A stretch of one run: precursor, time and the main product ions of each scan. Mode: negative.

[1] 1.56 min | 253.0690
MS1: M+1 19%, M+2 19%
[57.9734,4]
[59.0180,8]
[61.9862,8]
[71.0516,8]
[79.9609,8]
[93.0234,4]
[96.9550,4]
[115.0405,100]
[137.0186,8]
[157.1178,8]
[171.0973,8]
[171.1322,8]
[171.1433,8]
[225.1446,8]

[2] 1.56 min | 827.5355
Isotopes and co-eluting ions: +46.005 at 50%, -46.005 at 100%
[61.9873,40]
[115.0390,27]
[129.0569,27]
[746.4885,40]
[746.5385,27]
[752.5589,27]
[753.5422,100]
[754.5145,27]
[754.5531,40]
[754.5878,27]
[775.5281,27]
[777.5407,40]
[778.5676,27]
[827.5352,82]

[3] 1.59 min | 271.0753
[116.9276,100]
[154.9502,100]
[225.2312,100]

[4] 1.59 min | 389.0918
[59.0158,55]
[79.9547,27]
[115.0406,14]
[134.0464,100]
[389.0959,14]

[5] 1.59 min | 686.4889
[253.2179,100]
[281.2337,50]

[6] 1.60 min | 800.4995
[96.9578,12]
[129.0506,12]
[253.2157,12]
[327.2382,46]
[474.2504,23]
[686.4890,35]
[686.5110,23]
[686.5442,23]
[687.5497,46]
[726.4659,23]
[726.4963,23]
[726.5266,100]
[750.5447,35]
[800.4960,57]

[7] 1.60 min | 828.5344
[129.0538,35]
[281.2525,14]
[327.2255,14]
[327.2356,21]
[726.5341,21]
[746.5043,84]
[747.5029,14]
[750.5294,14]
[754.5613,100]
[776.5580,28]
[778.5602,21]
[800.5080,21]
[800.5438,35]
[828.5466,21]

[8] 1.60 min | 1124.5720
[129.0554,19]
[353.0526,94]
[353.0711,19]
[354.0434,19]
[365.1113,37]
[622.6119,19]
[746.5120,37]
[754.5613,100]
[768.5829,19]
[776.5620,37]
[778.5406,19]
[778.5563,19]
[828.5223,37]
[828.6032,37]

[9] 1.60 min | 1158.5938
[353.0447,59]
[375.0205,12]
[412.9919,12]
[754.5651,24]
[1124.5137,12]
[1124.5560,35]
[1124.5750,47]
[1124.6267,24]
[1124.6927,35]
[1125.5081,12]
[1125.5835,12]
[1158.5951,100]

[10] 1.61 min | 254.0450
[115.0346,100]
[134.0383,100]
[236.0582,100]

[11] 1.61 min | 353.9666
[79.9585,89]
[80.9655,41]
[93.0357,100]
[94.0372,49]
[181.0624,8]
[182.0697,7]
[185.0567,10]
[195.0454,44]
[196.0515,34]
[198.0634,8]
[272.0770,25]
[273.0839,16]
[274.0902,52]
[290.0918,55]

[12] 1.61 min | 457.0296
[79.9585,3]
[93.0330,5]
[195.0474,4]
[196.0495,6]
[272.0840,3]
[273.0839,2]
[274.0902,7]
[290.0870,4]
[353.0447,15]
[354.0513,100]
[375.0015,2]
[375.0287,9]

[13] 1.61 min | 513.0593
[78.9177,6]
[197.0621,6]
[271.0674,6]
[272.0747,13]
[287.1413,6]
[290.0822,6]
[353.0473,26]
[354.0486,57]
[355.0381,6]
[375.0205,100]
[376.0117,6]

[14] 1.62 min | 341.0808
[41.9979,5]
[59.0170,11]
[95.9326,5]
[96.9454,5]
[114.0451,5]
[115.0407,16]
[119.0508,5]
[129.0507,11]
[129.0603,5]
[130.0311,5]
[134.0400,5]
[146.0785,21]
[307.1087,11]
[341.0798,100]

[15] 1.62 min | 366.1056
[80.9163,25]
[114.0361,20]
[114.0481,15]
[115.0377,15]
[117.0341,25]
[137.0797,15]
[138.0784,20]
[149.0656,25]
[150.0623,15]
[169.0982,100]
[170.1047,90]
[175.0590,25]
[212.1235,15]
[256.1197,50]

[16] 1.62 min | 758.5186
[119.0354,7]
[255.2412,14]
[268.2365,14]
[269.2455,14]
[281.2457,69]
[282.2552,22]
[295.2603,14]
[327.2232,14]
[353.0555,14]
[536.5168,14]
[685.5143,22]
[698.5403,100]
[699.5693,14]
[741.5033,14]

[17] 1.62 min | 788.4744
[253.2136,5]
[281.2457,38]
[283.2476,21]
[327.2385,100]
[328.2331,7]
[375.0345,7]
[460.2852,3]
[478.2955,18]
[506.2451,3]
[698.5551,5]
[714.4993,31]
[758.4537,5]
[758.5079,8]
[758.5466,8]

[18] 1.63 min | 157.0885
[57.0294,19]
[57.0390,38]
[59.0170,100]

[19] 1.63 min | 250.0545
[61.9896,50]
[80.9176,100]
[80.9643,50]
[116.9885,100]
[121.0507,50]
[122.0592,50]
[132.0061,50]
[132.0207,100]
[138.0520,50]
[150.0520,100]
[164.0333,50]
[178.0350,50]

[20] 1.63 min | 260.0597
[63.9374,33]
[87.9990,100]
[89.0036,33]
[133.0203,33]
[150.0520,33]
[158.0282,33]
[250.1419,100]

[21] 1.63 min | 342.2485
[44.9973,50]
[59.0137,100]
[61.9852,50]
[115.0331,50]
[129.0539,100]
[134.0433,100]

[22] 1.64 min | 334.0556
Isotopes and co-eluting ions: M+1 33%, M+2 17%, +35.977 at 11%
[74.0061,79]
[75.0079,15]
[96.9578,6]
[107.0330,6]
[108.0457,100]
[115.0451,12]
[121.0521,9]
[122.0621,12]
[138.0502,6]
[138.0634,6]
[150.0484,6]
[166.1002,12]
[171.0643,6]
[193.0450,12]

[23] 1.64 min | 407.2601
[59.0137,8]
[61.9895,8]
[74.0097,8]
[78.9639,24]
[96.9592,4]
[110.9851,85]
[111.0192,4]
[115.0436,8]
[129.0490,11]
[129.0586,8]
[166.1074,8]
[167.0087,100]
[192.0506,8]
[239.2402,43]

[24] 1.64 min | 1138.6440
[110.9866,3]
[239.2315,3]
[353.0419,100]
[354.0459,4]
[355.0433,3]
[407.2523,4]
[1138.6366,84]

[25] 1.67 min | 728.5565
[107.0359,3]
[108.0428,4]
[122.0606,4]
[253.2156,3]
[255.2297,3]
[267.2384,4]
[279.2366,3]
[281.2430,21]
[282.2549,4]
[353.0446,100]
[375.0286,9]

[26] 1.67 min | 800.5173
[267.2338,14]
[279.2225,7]
[279.2389,14]
[281.2454,14]
[283.2401,14]
[295.2552,7]
[327.2254,28]
[726.4961,21]
[726.5453,100]
[728.5692,14]
[750.5214,21]
[750.5446,28]
[756.5154,28]
[756.5425,54]

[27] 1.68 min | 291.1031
[42.0006,50]
[115.0392,50]
[121.0275,100]
[129.0539,100]

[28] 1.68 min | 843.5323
[61.9874,23]
[279.2369,23]
[281.2339,23]
[281.2528,34]
[303.2280,23]
[730.5399,23]
[730.5854,23]
[750.5262,56]
[768.5446,23]
[769.5538,79]
[770.5676,100]
[774.5787,23]
[804.5410,23]
[824.5883,23]

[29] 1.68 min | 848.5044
[61.9830,7]
[61.9907,20]
[89.0076,7]
[115.0377,7]
[280.2404,7]
[327.2130,13]
[327.2258,13]
[747.5035,20]
[769.5616,26]
[770.5482,49]
[774.5200,100]
[791.5610,13]
[843.5269,20]
[848.5131,20]

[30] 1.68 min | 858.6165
[115.0392,37]
[129.0619,37]
[728.4942,19]
[747.4689,19]
[766.5126,19]
[769.5461,19]
[769.5695,37]
[770.5443,37]
[770.5638,37]
[774.5396,100]
[784.5633,75]
[848.4803,56]
[848.5376,37]
[848.5908,56]

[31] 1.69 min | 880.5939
[92.9274,33]
[115.0362,67]
[127.0014,33]
[744.5292,33]
[750.5300,67]
[760.4984,33]
[774.5161,67]
[784.6066,67]
[806.6029,67]
[848.5949,67]
[858.5048,100]
[858.5336,67]
[858.5954,67]
[880.5849,100]

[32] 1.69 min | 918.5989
[115.0407,50]
[141.0147,25]
[172.9978,25]
[763.4890,25]
[770.5482,25]
[770.5911,25]
[816.5302,25]
[844.5679,75]
[890.5577,25]
[890.6038,25]
[900.5486,75]
[900.6119,100]
[901.5145,25]
[918.5886,50]

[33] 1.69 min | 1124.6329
[129.0523,33]
[353.0397,100]
[746.5204,33]
[900.5444,33]
[918.5076,33]
[918.5673,67]

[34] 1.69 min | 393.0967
[57.0358,33]
[74.0074,33]
[78.9553,33]
[108.0415,33]
[109.0443,33]
[122.0561,33]
[123.0610,33]
[129.0571,33]
[192.0430,67]
[240.0584,33]
[241.0674,100]
[241.0783,67]
[255.0886,67]
[357.1279,67]

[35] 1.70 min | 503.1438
[114.0406,25]
[115.0422,50]
[149.0622,25]
[158.0317,25]
[169.0946,25]
[192.0469,100]
[255.1110,25]
[287.1439,75]
[296.0431,25]
[353.0503,100]
[375.0372,25]

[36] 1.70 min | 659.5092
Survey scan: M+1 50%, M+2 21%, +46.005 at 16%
[114.0376,100]
[171.0039,50]
[192.0372,50]
[253.2092,50]
[255.1223,100]
[287.1344,100]
[296.0407,50]
[503.1547,50]
[503.2177,100]
[581.4259,50]

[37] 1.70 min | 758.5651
[255.2300,9]
[267.2249,9]
[268.2365,9]
[269.2455,26]
[281.2481,26]
[282.2528,9]
[295.2652,9]
[353.0423,9]
[445.2674,9]
[477.2421,9]
[494.3150,9]
[659.5017,26]
[698.5403,26]
[758.5583,100]

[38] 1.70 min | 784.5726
[255.2322,15]
[267.2318,15]
[281.2363,15]
[281.2504,45]
[536.4778,15]
[659.4981,15]
[698.5626,30]
[702.5085,15]
[758.4886,30]
[758.5196,30]
[758.5660,60]
[759.5106,45]
[766.5164,30]
[784.5712,100]

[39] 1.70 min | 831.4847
[61.9907,25]
[115.0407,25]
[129.0587,75]
[687.5613,50]
[740.5318,100]
[746.5242,50]
[757.5215,75]
[757.5563,100]
[757.5756,100]
[757.6104,50]
[758.5583,75]
[784.5751,50]
[814.5399,75]
[815.5468,50]

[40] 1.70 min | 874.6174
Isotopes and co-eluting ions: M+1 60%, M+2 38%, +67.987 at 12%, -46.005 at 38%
[115.0422,100]
[116.0406,3]
[116.9703,3]
[129.0555,27]
[744.5330,15]
[744.5944,6]
[757.5408,6]
[757.5911,15]
[800.5485,15]
[800.5763,12]
[800.6240,6]
[831.4822,15]
[831.6038,9]
[831.6443,6]

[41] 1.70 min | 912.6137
[115.0422,56]
[116.0406,11]
[129.0539,44]
[141.0214,22]
[180.0279,11]
[327.2105,11]
[744.5215,22]
[744.5483,22]
[757.5408,22]
[800.5325,22]
[800.5644,33]
[801.5387,22]
[874.5077,22]
[874.5866,100]

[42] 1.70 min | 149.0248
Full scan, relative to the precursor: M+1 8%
[59.0138,33]
[92.0275,100]
[121.0337,33]

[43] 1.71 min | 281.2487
[41.9970,20]
[61.9919,40]
[79.9611,80]
[89.0222,20]
[96.9593,60]
[121.0337,20]
[129.0588,100]
[150.9674,20]
[181.1534,40]
[181.1686,40]
[196.0026,20]
[225.1556,60]
[242.1683,20]

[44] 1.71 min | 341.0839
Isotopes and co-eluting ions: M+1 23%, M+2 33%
[59.0127,18]
[95.9313,36]
[115.0377,18]
[115.0513,36]
[129.0588,54]
[146.0837,36]
[239.0081,18]
[241.0719,18]
[281.2529,36]
[341.0826,100]

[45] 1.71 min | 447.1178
[80.9151,100]
[115.0377,33]
[157.0793,67]
[255.0932,33]
[279.2229,33]
[281.0479,33]
[287.1393,100]
[311.0787,33]
[341.0878,67]
[344.0760,33]
[355.0677,33]
[388.0826,33]

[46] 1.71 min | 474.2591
[80.9201,15]
[115.0377,15]
[129.0540,15]
[134.0531,15]
[191.9944,15]
[241.0719,15]
[255.2301,15]
[281.2458,100]
[282.2459,15]
[287.1345,30]
[354.0412,15]
[391.9926,15]
[392.9892,15]
[447.1197,15]

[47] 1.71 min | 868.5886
[61.9885,6]
[253.2182,13]
[281.2505,6]
[742.5256,100]
[743.5138,6]
[744.5563,16]
[744.5870,6]
[766.5206,6]
[770.5797,10]
[794.5488,55]
[795.5512,6]
[816.5064,6]
[816.5626,38]
[817.5627,10]

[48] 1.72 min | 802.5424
[59.0191,2]
[253.2160,4]
[255.2346,3]
[281.2458,11]
[283.2430,3]
[327.2259,13]
[329.2523,4]
[728.5476,100]
[729.5378,4]
[729.5606,14]
[742.5256,4]
[745.5420,3]
[750.5457,4]
[752.5565,9]

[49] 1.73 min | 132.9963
[132.9943,100]

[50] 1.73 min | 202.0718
[59.0115,100]
[68.9976,50]
[97.9496,50]
[99.9259,100]

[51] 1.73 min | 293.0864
[43.0212,13]
[77.0392,39]
[87.0826,13]
[96.9592,39]
[115.0421,72]
[121.0321,100]
[143.1081,26]
[145.1290,26]
[192.1111,13]
[220.1548,26]
[221.1588,26]

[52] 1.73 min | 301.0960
[41.9961,50]
[59.0105,50]
[74.0231,100]
[74.0279,50]
[115.0346,50]
[115.0421,50]
[121.0212,50]
[145.1239,50]
[220.1402,50]
[223.1820,100]
[236.1015,50]
[240.0604,50]
[248.9653,50]
[255.1738,100]

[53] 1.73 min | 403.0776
[59.0126,20]
[61.9885,20]
[74.0291,40]
[79.9535,40]
[149.0570,40]
[158.0228,20]
[174.0657,40]
[223.1631,20]
[261.0884,20]
[287.1390,80]
[313.0469,20]
[331.0366,20]
[341.0511,100]
[367.0364,40]

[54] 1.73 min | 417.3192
[59.0169,75]
[61.9896,50]
[74.0049,50]
[115.0376,25]
[192.0449,100]
[255.0885,25]
[281.2503,50]
[311.0909,25]
[341.0382,25]
[357.1064,25]
[403.0159,25]
[403.1823,25]
[403.2557,25]

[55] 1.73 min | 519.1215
[169.0890,50]
[192.0429,50]
[281.2456,100]
[287.1462,100]
[375.0234,50]
[502.0739,50]

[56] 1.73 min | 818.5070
[255.2366,4]
[281.2527,14]
[744.5557,100]
[745.5567,7]

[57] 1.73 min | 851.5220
[61.9896,11]
[92.9260,11]
[115.0467,11]
[129.0555,11]
[744.5327,100]
[745.5567,11]
[758.5579,33]
[758.6044,11]
[777.5376,33]
[818.5466,22]
[818.5828,17]
[832.5194,22]
[832.5721,11]
[851.5196,17]

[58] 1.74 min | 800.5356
[96.9606,5]
[253.2090,5]
[279.2297,10]
[281.2432,5]
[283.2403,5]
[327.2332,22]
[355.2687,5]
[436.2639,5]
[490.3241,7]
[715.5209,5]
[726.5382,100]
[742.5058,7]
[750.5220,54]
[751.5386,7]

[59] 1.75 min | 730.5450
[241.2200,6]
[253.2157,11]
[255.2366,21]
[267.2339,19]
[281.2503,55]
[282.2550,5]
[353.0448,11]
[354.0620,10]
[365.1195,8]
[375.0316,5]
[417.2377,5]
[700.5281,38]
[701.5327,5]
[730.5394,100]

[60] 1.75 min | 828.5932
[129.0618,4]
[281.2503,7]
[327.2307,11]
[742.5287,85]
[743.5245,4]
[743.5399,6]
[746.5007,22]
[754.4998,7]
[754.5692,100]
[755.5615,6]
[776.5661,6]
[778.5762,11]
[816.5698,16]
[828.5994,24]

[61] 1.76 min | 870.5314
[61.9885,11]
[111.0237,29]
[115.0361,8]
[746.4930,15]
[754.5499,23]
[754.5808,54]
[778.5801,15]
[788.5272,19]
[796.5772,100]
[818.5546,11]
[820.5578,15]
[828.4982,19]
[828.5266,11]
[870.5392,42]

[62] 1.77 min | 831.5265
[61.9896,12]
[115.0391,5]
[129.0555,17]
[281.2503,15]
[282.2527,5]
[327.2307,6]
[687.5388,18]
[746.5007,14]
[749.5367,17]
[756.5583,10]
[757.5519,100]
[758.5656,15]
[770.5633,9]
[771.5660,9]

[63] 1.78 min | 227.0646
[41.9978,100]
[57.0389,25]
[69.0033,25]
[83.0548,25]
[84.0039,50]
[85.0269,25]
[94.0276,25]

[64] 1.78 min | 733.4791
[78.9576,6]
[152.9903,6]
[227.1900,6]
[241.2197,6]
[253.2154,6]
[255.2295,6]
[281.2452,6]
[282.2429,6]
[327.2328,6]
[451.2372,11]
[659.5077,64]
[715.4749,17]
[715.5087,11]
[733.4810,100]

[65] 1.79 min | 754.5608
[253.2221,6]
[254.2181,4]
[255.2340,14]
[279.2317,11]
[281.2452,71]
[282.2500,25]
[305.2371,9]
[672.4675,6]
[702.5146,6]
[704.5048,6]
[743.5428,100]
[744.4780,6]
[744.5469,62]
[754.5683,100]

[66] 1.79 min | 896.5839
[61.9862,11]
[110.8992,22]
[111.0176,34]
[115.0390,56]
[129.0537,45]
[279.2293,22]
[281.2476,22]
[723.4802,22]
[744.5432,34]
[754.5721,100]
[755.5606,22]
[766.5384,22]
[822.5746,45]
[822.6028,45]

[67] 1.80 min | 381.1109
[59.0137,100]
[61.9874,100]
[115.0437,100]

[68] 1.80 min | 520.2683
[327.2257,33]
[352.0186,33]
[352.0503,33]
[353.0396,33]
[375.0235,100]
[381.3741,33]
[391.0054,67]
[502.0898,100]
[502.1055,67]

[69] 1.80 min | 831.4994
[253.2181,5]
[279.2321,3]
[281.2480,31]
[687.5502,3]
[742.5366,100]
[743.5210,9]
[746.5164,3]
[749.5216,3]
[757.5522,16]
[758.5620,3]

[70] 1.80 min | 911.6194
[115.0422,25]
[129.0523,25]
[130.0583,13]
[132.0513,13]
[141.0147,13]
[168.0638,13]
[180.0109,13]
[180.0317,13]
[767.5554,25]
[770.5480,25]
[900.4894,25]
[900.6370,100]
[900.6792,25]
[901.6325,25]

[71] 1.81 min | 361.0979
[41.9997,50]
[59.0126,100]
[61.9852,50]
[83.0473,50]
[115.0422,50]

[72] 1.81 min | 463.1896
[172.0786,100]
[281.2410,50]
[299.1725,50]

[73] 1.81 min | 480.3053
[78.9615,50]
[224.0625,50]
[255.2299,100]
[255.2457,50]
[283.2593,50]
[283.2759,50]
[463.3168,50]

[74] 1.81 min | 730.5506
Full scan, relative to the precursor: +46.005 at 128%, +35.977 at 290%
[169.0927,11]
[241.2157,22]
[253.2225,33]
[255.2322,44]
[267.2318,100]
[269.2431,11]
[281.2527,88]
[282.2457,22]
[283.2522,22]
[287.1391,33]
[353.0291,22]
[354.0436,22]
[355.0410,11]
[365.1116,22]

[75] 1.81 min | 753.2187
[241.2201,13]
[253.2069,7]
[255.2367,20]
[257.2318,7]
[267.2409,13]
[269.2477,13]
[281.2527,33]
[287.1415,13]
[303.2132,7]
[730.5625,100]
[731.5312,20]
[731.5541,20]
[731.5920,13]
[753.2153,26]

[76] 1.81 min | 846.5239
[61.9874,6]
[115.0377,35]
[129.0523,8]
[253.2225,6]
[279.2321,6]
[281.2504,10]
[282.2528,6]
[716.5175,6]
[742.5366,100]
[743.5286,10]
[771.5585,6]
[772.5815,72]
[816.5421,28]
[816.5742,25]

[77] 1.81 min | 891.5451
[115.0407,25]
[129.0539,17]
[281.2433,17]
[742.5634,58]
[743.5478,17]
[770.5675,17]
[770.6026,17]
[771.5468,17]
[771.5663,17]
[772.5854,100]
[773.5660,17]
[817.5381,33]
[817.5863,33]
[846.5698,33]

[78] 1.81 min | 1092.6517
[192.0469,50]
[333.0877,25]
[742.5213,75]
[742.5443,75]
[772.5815,50]
[773.5739,50]
[816.5782,75]
[817.5180,50]
[817.5421,100]
[817.5743,75]
[846.6066,75]
[891.5348,50]
[891.5894,50]
[1092.6364,50]

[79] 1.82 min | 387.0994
[59.0104,100]
[117.0310,100]
[157.0703,100]
[174.0545,100]

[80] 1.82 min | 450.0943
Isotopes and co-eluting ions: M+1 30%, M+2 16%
[61.9907,80]
[114.0360,32]
[117.9585,48]
[137.0697,16]
[156.0295,16]
[158.0280,16]
[169.0999,64]
[174.0564,16]
[199.0157,48]
[243.0018,64]
[255.1108,32]
[259.0263,32]
[287.1341,100]
[287.1556,48]

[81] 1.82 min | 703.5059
[169.0981,25]
[199.0118,25]
[224.0686,25]
[243.0018,25]
[253.2045,50]
[254.2228,25]
[255.1063,25]
[268.2340,25]
[450.1011,25]
[450.2532,25]
[703.4988,100]

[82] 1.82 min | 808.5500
[61.9896,5]
[253.2246,2]
[279.2249,4]
[281.2478,43]
[282.2549,2]
[506.3078,4]
[742.5284,4]
[744.5515,38]
[745.5602,4]
[756.5156,4]
[756.5735,4]
[758.5421,4]
[770.5630,100]
[771.5541,11]

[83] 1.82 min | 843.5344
[61.9885,7]
[279.2319,7]
[281.2478,18]
[742.5475,7]
[758.5769,7]
[768.5478,7]
[769.5609,69]
[770.5747,100]
[784.5114,7]
[791.5286,10]
[793.5381,7]
[808.4709,10]
[808.4948,10]
[843.5465,17]

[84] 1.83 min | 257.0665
[41.9997,67]
[59.0126,33]
[61.9851,33]
[78.9202,67]
[79.9472,33]
[81.0363,33]
[96.0082,33]
[169.0597,33]
[192.9865,33]
[214.0617,100]
[257.0693,33]

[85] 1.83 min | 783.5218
[59.0115,10]
[253.2134,31]
[255.2320,10]
[279.2226,10]
[281.2455,31]
[701.5361,21]
[712.4681,52]
[712.4944,100]
[712.5319,21]
[713.4924,21]
[731.5231,31]
[731.5383,21]
[731.5687,31]
[783.5317,52]

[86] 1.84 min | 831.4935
[61.9851,10]
[281.2478,17]
[282.2479,10]
[687.5239,10]
[687.5717,10]
[746.4966,10]
[749.5172,18]
[756.5504,18]
[756.5890,13]
[757.5594,100]
[758.5498,13]
[770.5630,13]
[783.5239,13]
[831.4896,95]

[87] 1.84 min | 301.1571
[41.9970,33]
[61.9885,33]
[74.0230,100]
[115.0376,33]
[154.1572,100]
[223.1820,67]
[231.0271,33]
[240.0604,33]

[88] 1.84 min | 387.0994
[114.0316,33]
[129.0586,33]
[157.0792,100]
[174.0490,67]
[255.1176,100]

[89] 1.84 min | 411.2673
[61.9863,8]
[74.0218,8]
[98.0220,8]
[115.0421,15]
[174.0490,8]
[181.1268,8]
[212.0600,8]
[241.0760,15]
[244.0896,8]
[333.2927,8]
[353.0500,95]
[354.0435,15]
[375.0288,100]
[376.0172,15]

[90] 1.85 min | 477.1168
[74.0049,33]
[78.9590,33]
[114.0361,33]
[174.0490,33]
[192.0488,100]
[212.0559,33]
[287.1414,100]
[288.1423,33]
[352.0396,33]
[353.0474,67]
[375.0206,33]

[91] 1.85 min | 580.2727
[44.9982,50]
[281.2479,50]
[327.2357,100]
[377.2635,50]
[506.3333,100]
[580.2708,100]

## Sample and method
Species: Homo sapiens
Instrument: ABI Sciex 6600 TripleTOF
Genotype: circLARP2 knockout
Material: Cultured cells
Strain: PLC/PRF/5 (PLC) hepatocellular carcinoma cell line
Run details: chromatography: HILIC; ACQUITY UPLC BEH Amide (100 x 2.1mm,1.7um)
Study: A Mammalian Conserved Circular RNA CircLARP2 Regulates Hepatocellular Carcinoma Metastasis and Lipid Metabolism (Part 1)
